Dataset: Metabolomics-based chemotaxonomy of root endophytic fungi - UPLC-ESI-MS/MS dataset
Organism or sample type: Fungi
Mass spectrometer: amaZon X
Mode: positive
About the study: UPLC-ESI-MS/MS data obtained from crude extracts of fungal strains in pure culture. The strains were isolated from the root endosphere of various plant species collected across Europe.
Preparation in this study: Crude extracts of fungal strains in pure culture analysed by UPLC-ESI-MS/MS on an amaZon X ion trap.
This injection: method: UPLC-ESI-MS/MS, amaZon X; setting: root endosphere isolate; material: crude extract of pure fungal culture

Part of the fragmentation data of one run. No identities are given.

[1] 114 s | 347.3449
135.0220 100
329.2570 24
146.9870 12
136.0363 11
243.0446 10
328.1074 10
302.9906 9
330.8036 8
247.9912 7
319.1023 7
177.9278 7
330.1517 6
323.6781 5
257.0530 5
313.0844 5
293.0859 5
328.2657 5
325.7730 4

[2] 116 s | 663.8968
551.2806 100
607.3219 71
552.2795 39
608.3667 24
495.2501 16
496.1894 14
544.2094 9
647.4796 8
332.1478 8
558.3967 7
645.9942 7
573.0559 7
555.8135 7
551.7316 6
359.4281 6
444.8667 6
488.2726 6
413.1699 6

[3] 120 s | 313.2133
228.1788 100
122.9997 81
295.0135 78
285.2406 77
296.1772 68
267.0637 60
284.8342 58
239.9480 53
210.0755 50
150.1045 50
109.0285 42
211.8970 39
197.9900 38
186.1156 37
257.2537 36
275.8487 34
294.0922 32
207.0216 32

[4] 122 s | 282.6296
265.1984 100
247.2060 97
177.0870 34
263.0753 30
135.0781 28
248.1848 24
191.1308 15
266.1851 15
107.0767 15
163.1269 14
147.1748 14
149.0882 13
245.1952 13
128.1375 12
198.1753 10
150.1450 10
121.0732 9
110.9990 9

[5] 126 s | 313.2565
257.1993 100
109.1316 80
228.0550 70
210.1007 61
293.1485 61
296.2905 50
293.9365 48
111.0551 47
177.0890 44
220.8160 41
115.0808 34
230.1232 32
277.2290 31
307.2408 31
219.1100 30
123.0303 28
239.0635 27
225.1155 27

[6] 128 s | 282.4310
247.1680 100
265.1941 95
163.0988 26
191.1609 21
149.0640 16
266.1724 14
262.9888 14
135.0790 13
100.0657 12
139.1486 12
111.1337 10
129.0613 9
248.1803 9
246.2030 7
107.0672 7
195.1150 6
137.1415 6
133.9265 6

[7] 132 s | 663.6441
607.3069 100
552.3025 69
551.2455 48
495.2579 39
496.1702 26
618.1038 24
551.4312 19
600.1609 19
608.2829 17
446.1936 14
550.9298 11
616.0089 11
650.1542 10
597.2358 10
644.1866 10
572.5221 9
637.7720 9
645.0211 9

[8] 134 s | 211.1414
155.1559 100
138.0531 82
150.1150 23
183.1467 20
127.0364 12
182.0207 7
193.2052 6
191.0802 6
164.9864 4
174.8547 2

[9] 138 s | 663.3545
607.3153 100
551.2947 81
552.2594 31
495.2279 29
608.2767 24
612.3992 18
496.1901 15
645.0641 13
255.9906 10
507.9117 10
648.3358 10
563.8773 10
646.0848 9
448.0219 9
451.9826 8
607.6021 8
549.1636 7
502.3663 7

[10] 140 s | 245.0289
120.0982 100
164.9906 42
227.0064 38
226.1352 33
201.0218 31
229.2094 25
217.1381 23
224.8431 23
145.1155 21
187.1628 21
224.9976 20
163.1160 20
199.1468 14
129.0526 13
193.0758 12
228.1158 11
126.9903 11
243.1463 10

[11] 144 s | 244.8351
226.0462 100
120.0701 94
225.0106 86
217.2231 85
216.9637 82
184.0233 68
219.9593 64
200.1420 62
207.8343 51
161.0531 48
131.0527 47
212.0528 38
209.1466 37
215.8968 34
227.0678 33
172.0527 33
175.0845 29
197.0165 27

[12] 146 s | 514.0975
283.0119 100
395.8061 70
322.0258 62
384.9364 60
497.1624 59
477.8438 59
423.0349 54
499.2050 53
460.8676 50
304.9812 50
302.9946 49
438.0592 48
494.9771 48
334.0594 47
396.0660 47
248.9059 47
378.0191 47
283.9596 47

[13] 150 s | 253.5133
104.1156 100
239.0483 77
195.0161 65
234.0531 56
167.0508 56
207.1613 55
177.1781 53
178.8398 48
234.9941 47
104.8660 44
162.9382 42
139.0533 41
183.0349 40
180.1460 38
143.8658 38
114.9592 37
157.9908 36
154.1156 35

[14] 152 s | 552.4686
320.9863 100
516.0005 76
515.0369 62
533.0087 52
461.0456 42
533.3474 28
250.8712 28
263.9788 27
435.9544 27
466.3377 26
496.1907 24
339.0413 23
535.0846 23
497.8000 22
322.1400 21
285.0737 20
507.0172 19
478.7801 19

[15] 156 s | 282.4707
247.2380 100
265.1873 62
263.1385 19
149.1117 15
135.1066 12
212.0795 12
165.1117 11
248.1718 11
139.1648 11
153.1303 10
109.0964 10
234.9749 9
164.0953 8
125.1493 8
237.0220 8
107.0404 7
266.1446 7
209.2079 7

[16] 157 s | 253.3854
234.9780 100
251.8031 57
182.9962 54
195.0141 44
184.0995 42
192.9600 38
165.9908 37
126.0592 36
174.9281 35
123.0527 34
143.9593 31
236.2063 27
142.1468 22
156.1466 21
208.0526 19
197.0844 18
153.0529 17
178.0524 17

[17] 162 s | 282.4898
265.1843 100
247.2767 74
121.0504 25
163.1564 22
135.1141 19
149.0563 17
124.9869 14
191.1665 14
171.1155 13
181.1717 12
266.2139 12
248.2578 11
177.1041 10
150.0543 10
137.0906 10
264.8033 9
195.1778 9
212.0251 9

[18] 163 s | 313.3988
295.9940 100
294.0010 84
298.3675 84
210.9762 79
255.7418 78
295.1577 69
109.0306 54
123.0670 52
228.0229 50
290.0851 49
239.2094 45
276.9574 40
201.2094 36
284.0420 36
137.1152 36
163.0528 35
188.9283 33
208.9908 31

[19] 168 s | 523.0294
311.0637 100
279.0299 34
312.0759 16
505.1508 8
280.0583 5
379.0900 4
491.1095 4
506.1355 3
312.7936 3
324.9598 3
390.3563 3
484.9232 2
310.0511 2
461.0673 2
444.8353 2
402.0368 2
503.1255 2
313.0229 2

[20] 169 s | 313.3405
137.1581 100
257.2213 66
266.1479 59
295.2184 56
210.1696 47
243.1480 46
153.1467 46
109.1213 42
227.1468 33
294.9808 28
298.8140 27
237.1586 26
293.3654 25
258.1782 25
214.9281 22
123.0829 22
176.9914 22
276.9526 22

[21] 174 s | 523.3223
311.0550 100
279.0491 30
312.0949 17
379.0793 11
505.1454 8
380.0693 5
347.0292 4
507.1904 3
504.1049 3
491.0750 2
443.0786 2
487.1698 2
393.1118 2
461.1095 2
356.0899 2
321.1345 2
251.9287 1
293.0159 1

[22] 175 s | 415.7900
245.1055 100
228.0957 45
379.0671 21
172.0232 14
398.0782 10
246.0807 10
163.1783 10
397.1025 10
326.9807 9
370.0505 9
396.0871 9
325.1385 8
307.0532 7
331.0931 7
184.1978 7
202.1393 6
297.0606 6
373.0439 6

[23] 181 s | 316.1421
102.1315 100
123.1264 24
296.1902 11
257.1182 10
299.2241 9
298.9925 7
115.0879 7
255.0494 7
184.0237 6
297.1944 5
156.0524 5
137.0608 4
246.8654 4
296.9531 4
109.0842 4
120.0177 4
270.0841 3
239.0469 3

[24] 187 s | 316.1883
102.1017 100
299.2641 42
123.0105 42
257.1756 29
298.0543 28
184.1424 16
297.0859 13
312.8985 13
297.3646 9
174.0531 9
194.9952 8
128.0837 7
154.1155 7
239.7725 7
267.7411 7
249.7727 6
257.9284 6
138.1468 6

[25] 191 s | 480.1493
348.1167 100
349.1122 20
463.1181 16
445.0692 12
462.1540 10
267.9951 10
444.1674 9
136.0112 8
310.9987 8
337.1432 8
427.1079 7
176.9877 7
334.9254 7
415.4290 6
368.0183 6
461.1454 6
360.9593 6
368.8971 6

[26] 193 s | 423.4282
279.0133 100
405.0283 26
135.0233 24
407.1204 15
211.0355 15
251.0745 14
406.1454 14
212.0696 12
193.0413 10
404.0342 9
280.1032 8
308.0703 7
263.0862 7
386.0959 7
403.8277 7
365.1491 6
310.1314 6
314.3655 6

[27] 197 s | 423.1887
279.0424 100
135.0111 41
405.1037 32
251.0089 28
280.0666 16
406.1370 15
404.0555 13
407.2073 10
209.0345 9
314.9905 7
323.9511 7
239.0429 6
251.9963 6
243.1674 6
366.0312 6
370.9865 6
195.0844 6
233.2001 6

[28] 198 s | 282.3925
265.1928 100
247.1709 96
248.2975 33
137.1080 23
266.2188 19
263.1169 19
191.1506 18
109.1253 16
123.0636 15
165.0312 15
149.1499 13
135.1112 12
262.8921 11
237.1714 10
125.1392 10
195.2069 10
111.0635 10
151.0874 9

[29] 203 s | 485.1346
302.1399 100
322.1046 18
303.1218 17
467.0573 14
465.1742 10
336.9173 9
395.1757 9
469.1591 8
184.1207 8
425.2318 8
413.1123 8
274.1288 8
343.0279 7
255.0430 7
322.9799 7
424.2740 7
466.0772 6
453.0717 6

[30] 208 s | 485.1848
302.0924 100
468.1410 41
469.0283 35
467.1449 35
275.0388 34
466.1096 34
448.1691 33
273.9709 23
255.1169 23
303.2261 22
444.8038 22
257.0898 21
384.1060 20
412.9741 17
439.8776 17
213.0344 17
402.0819 16
395.1908 16
